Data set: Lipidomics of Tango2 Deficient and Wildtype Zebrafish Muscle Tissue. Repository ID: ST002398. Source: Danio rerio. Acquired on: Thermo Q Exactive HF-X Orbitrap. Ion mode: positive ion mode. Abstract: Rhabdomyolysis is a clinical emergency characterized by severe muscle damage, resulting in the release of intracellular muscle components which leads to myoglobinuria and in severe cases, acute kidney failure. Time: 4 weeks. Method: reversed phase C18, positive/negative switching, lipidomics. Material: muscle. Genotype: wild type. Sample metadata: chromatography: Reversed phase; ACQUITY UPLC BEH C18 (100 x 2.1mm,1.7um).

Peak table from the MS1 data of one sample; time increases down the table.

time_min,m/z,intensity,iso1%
14.91,891.7856,4.7e6,-
14.93,895.7159,2.5e7,71
14.93,643.5662,6.4e6,-
14.93,813.7349,4.9e6,-
14.93,1710.4931,4.1e6,-
14.96,931.7724,2.9e7,-
14.96,1763.5176,8.5e6,-
14.96,1668.5019,5.5e6,72
14.96,657.5473,5.3e6,-
14.96,1426.3958,3.9e6,-
14.96,639.5341,3.7e6,-
14.98,940.8069,3.6e7,-
14.98,921.7314,3.2e7,73
14.98,957.8309,1.6e7,-
14.98,865.7661,1.4e7,-
14.98,941.8231,1.4e7,-
14.98,866.7662,1.3e7,-
14.98,1783.5707,1.3e7,123
14.98,1693.5251,1.1e7,95
14.98,335.2581,4.4e6,-
15.00,934.7920,1.5e7,-
15.00,655.5663,1.4e7,-
15.00,261.2214,1.3e7,-
15.00,1745.5516,9.9e6,157
15.00,317.2476,6.2e6,-
15.00,1771.5684,6.0e6,140
15.02,1002.8497,2.4e7,66
15.02,1719.5419,1.2e7,124
15.02,341.3053,1.0e7,-
15.02,955.7737,8.1e6,60
15.02,1722.5527,7.4e6,-
15.02,853.7692,5.3e6,-
15.02,545.4568,4.4e6,-
15.05,1513.4649,4.6e7,116
15.05,1512.4640,3.1e7,-
15.05,1647.4498,2.2e7,113
15.05,845.7594,2.1e7,-
15.05,562.4919,1.7e7,-
15.05,650.5231,6.1e6,-
15.05,819.7424,5.0e6,-
